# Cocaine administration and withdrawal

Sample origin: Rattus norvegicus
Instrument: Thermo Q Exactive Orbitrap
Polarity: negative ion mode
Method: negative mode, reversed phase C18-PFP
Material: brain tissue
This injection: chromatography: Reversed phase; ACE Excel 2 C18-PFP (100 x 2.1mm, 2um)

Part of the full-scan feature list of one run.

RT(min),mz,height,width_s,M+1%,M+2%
2.53,214.1,8.8e3,2,-,-
2.53,882.7,5.8e3,2,85,-
2.54,578.1,1.0e4,2,30,-
2.54,549.3,9.9e3,2,-,-
2.54,863.1,8.0e3,3,-,-
2.54,975.0,7.6e3,4,-,-
2.54,862.4,5.9e3,4,-,-
2.55,877.2,2.3e4,2,33,-
2.55,888.4,7.7e3,3,-,-
2.55,661.4,6.8e3,2,-,-
2.55,937.7,9.7e3,5,-,-
2.55,427.3,7.8e3,4,-,-
2.56,990.2,3.0e4,3,-,-
2.56,576.2,2.0e4,4,43,-
2.56,926.1,6.6e3,3,-,-
2.57,989.6,2.1e4,3,52,-
2.57,215.2,1.2e4,2,-,-
2.57,389.2,8.1e3,3,-,-
2.57,259.1,7.1e3,2,-,-
2.57,529.3,5.9e3,5,-,-
2.58,729.0,2.1e4,2,-,-
2.58,751.2,2.0e4,2,-,-
2.58,265.2,1.1e4,2,-,-
2.58,302.1,6.7e3,3,-,-
2.59,729.6,1.2e4,5,-,-
2.59,486.2,1.1e4,2,-,-
2.59,478.2,8.4e3,4,34,-
2.59,931.6,8.3e3,2,51,-
2.59,713.7,6.2e3,3,-,-
2.59,839.8,3.5e4,2,-,-
2.59,829.0,2.9e4,2,44,20
2.59,512.1,8.0e3,4,39,-
2.59,454.0,6.4e3,4,-,-
2.59,967.4,6.3e3,4,85,-
2.60,436.2,3.1e4,3,18,-
2.60,851.2,1.6e4,3,58,-
2.60,206.6,7.3e3,4,-,-
2.60,873.2,6.5e3,3,-,-
2.60,874.2,6.3e3,4,72,-
2.60,850.5,6.2e3,5,-,-
2.61,840.2,1.9e4,4,-,-
2.61,271.2,1.5e4,3,20,-
2.61,477.3,6.4e3,2,-,-
2.62,771.2,6.8e3,4,-,-
2.62,593.0,6.0e3,3,-,-
2.63,869.2,2.4e4,2,45,-
2.63,766.8,9.6e3,3,51,-
2.63,409.4,8.6e3,2,-,-
2.63,804.0,7.0e3,4,-,-
2.63,755.6,6.9e3,4,44,-
2.63,123.1,6.7e3,2,-,-
2.63,288.2,6.7e3,2,-,-
2.63,275.2,6.2e3,2,-,-
2.63,755.1,2.6e4,3,18,-
2.63,194.0,1.6e4,2,-,-
2.63,500.4,1.4e4,4,-,-
2.63,803.6,1.3e4,3,36,-
2.63,767.1,1.1e4,4,45,-
2.63,411.3,9.6e3,2,-,-
2.63,226.2,9.5e3,19,-,-
2.63,762.6,9.0e3,4,-,-
2.63,774.2,6.4e3,3,-,-
2.63,503.2,6.0e3,2,-,-
2.64,787.3,5.7e3,3,-,-
2.65,793.2,1.3e4,8,27,-
2.65,837.7,1.1e4,1,-,-
2.65,879.5,9.9e3,3,61,-
2.65,501.1,8.8e3,2,-,-
2.65,813.6,6.5e3,4,-,-
2.65,892.4,6.2e3,4,89,-
2.66,423.2,1.6e4,10,-,-
2.66,878.5,1.0e4,4,-,-
2.66,897.6,2.2e4,2,54,-
2.66,789.5,1.6e4,2,-,-
2.66,908.8,1.6e4,1,35,21
2.66,899.2,8.1e3,3,-,-
2.66,935.5,7.9e3,4,-,-
2.66,941.3,7.5e3,2,-,-
2.66,950.5,7.3e3,4,-,-
2.66,992.1,6.0e3,4,-,-
2.66,957.6,5.7e3,5,-,-
2.67,994.5,6.5e3,4,69,-
2.67,946.5,6.5e3,5,-,-
2.68,424.1,3.8e4,5,-,-
2.69,562.2,2.7e4,2,31,14
2.69,915.6,2.6e4,2,72,-
2.69,236.1,2.3e4,2,14,-
2.69,922.9,1.1e4,2,67,-
2.69,947.2,8.3e3,3,-,-
2.69,973.2,7.9e3,4,-,-
2.69,399.3,7.1e3,2,-,-
2.69,954.9,7.1e3,3,-,-
2.69,352.1,6.0e3,4,-,-
2.70,875.3,2.9e4,2,27,-
2.70,944.4,1.4e4,2,-,-
2.70,571.4,1.4e4,2,37,-
2.70,972.9,1.1e4,2,96,-
2.70,373.2,8.3e3,2,37,-
2.70,897.1,6.7e3,1,-,-
2.70,934.2,5.8e3,4,-,-
2.71,471.3,1.1e4,3,-,-
2.71,943.9,1.0e4,4,-,-
2.71,522.2,1.0e4,2,46,-
2.71,952.1,9.5e3,3,-,-
2.71,822.8,9.4e3,3,-,-
2.71,951.0,6.7e3,8,-,-
2.71,498.0,1.6e4,6,-,-
2.71,845.0,1.2e4,5,-,-
2.71,846.3,1.1e4,5,-,-
2.71,761.0,8.0e3,2,-,-
2.71,920.7,6.8e3,1,-,-
2.71,859.2,6.5e3,8,60,-
2.71,222.8,6.5e3,4,-,-
2.71,762.3,6.4e3,3,-,-
2.72,837.2,2.5e4,2,36,-
2.72,828.6,2.5e4,4,37,-
2.72,200.2,6.9e3,3,-,-
2.72,383.2,6.3e3,2,-,-
2.72,851.1,5.8e3,4,-,-
2.73,588.0,2.4e4,2,48,15
2.73,829.0,2.4e4,4,38,-
2.73,601.9,1.5e4,1,-,-
2.73,436.2,1.3e4,2,-,-
2.73,997.2,1.3e4,6,-,-
2.73,587.3,1.2e4,2,-,-
2.73,304.1,6.6e3,2,-,-
2.73,355.2,6.4e3,3,-,-
2.73,653.2,6.1e3,3,-,-
2.73,538.2,6.0e3,2,-,-
2.73,871.7,5.7e3,4,-,-
2.74,996.7,1.2e4,3,47,-
2.74,942.2,8.4e3,6,-,-
2.75,242.2,2.5e4,2,18,-
2.75,378.1,2.5e4,2,-,-
2.75,904.3,1.9e4,3,-,-
2.75,780.4,8.3e3,3,-,-
2.75,466.4,5.8e3,1,-,-
2.75,800.3,3.8e4,4,-,-
2.75,903.5,1.5e4,3,-,-
2.75,380.2,1.4e4,2,33,-
2.75,230.2,1.3e4,2,-,-
2.75,631.3,1.0e4,3,-,-
2.75,229.1,9.1e3,2,-,-
2.75,921.0,8.5e3,4,-,-
2.75,467.2,7.6e3,2,-,-
2.75,793.4,6.0e3,3,74,-
2.76,199.4,1.9e4,4,-,-
2.76,359.2,1.1e4,2,-,-
2.76,207.1,1.0e4,4,-,-
2.76,192.2,7.6e3,2,-,-
2.76,759.8,7.4e3,3,-,-
2.77,941.2,1.4e4,2,-,-
2.77,425.3,9.1e3,3,-,-
2.77,786.7,8.8e3,2,76,-
2.78,945.6,7.4e3,4,-,-
2.78,845.4,6.7e3,2,-,-
2.79,377.3,6.8e3,3,-,-
2.79,911.4,6.2e3,3,-,-
2.79,370.1,1.1e4,2,-,-
2.79,861.0,1.0e4,2,-,-
2.79,305.1,8.7e3,2,-,-
2.80,410.3,2.2e4,2,35,-
2.80,736.3,1.2e4,2,-,-
2.80,748.2,1.1e4,3,-,-
2.80,839.7,8.6e3,4,-,-
2.80,413.4,8.2e3,3,-,-
2.80,775.5,7.4e3,2,-,-
2.80,388.2,6.5e3,3,-,-
2.81,931.4,1.9e4,2,47,-
2.81,869.2,1.6e4,4,-,-
2.81,839.2,1.3e4,4,-,-
2.81,265.2,1.1e4,2,-,-
2.82,997.4,1.8e4,2,59,-
2.82,379.2,1.1e4,2,-,-
2.83,359.2,1.8e4,2,-,-
2.83,492.4,1.2e4,2,51,18
2.83,904.7,7.7e3,3,-,-
2.83,861.9,7.6e3,9,-,-
2.83,229.1,7.3e3,3,-,-
2.83,574.3,6.8e3,3,-,-
2.83,868.1,6.6e3,4,-,-
2.83,740.1,2.6e4,2,14,-
2.83,522.2,1.6e4,5,27,-
2.83,749.9,1.4e4,5,74,-
2.83,810.0,8.6e3,3,-,-
2.84,996.3,1.1e4,5,-,-
2.84,955.3,9.3e3,3,-,-
2.84,515.4,8.8e3,2,45,-
2.84,606.9,6.5e3,3,-,-
2.84,524.2,6.0e3,6,-,-
2.85,206.0,3.8e4,2,16,-
2.85,939.4,3.1e4,1,-,-
2.85,940.2,3.0e4,1,-,-
2.85,354.2,7.1e3,5,-,-
2.85,952.9,6.1e3,2,-,-
2.86,543.4,7.4e3,2,-,-
2.86,981.6,7.0e3,3,72,-
2.87,340.3,1.8e4,2,23,-
2.87,699.2,1.8e4,2,38,20
2.87,465.2,1.5e4,2,-,-
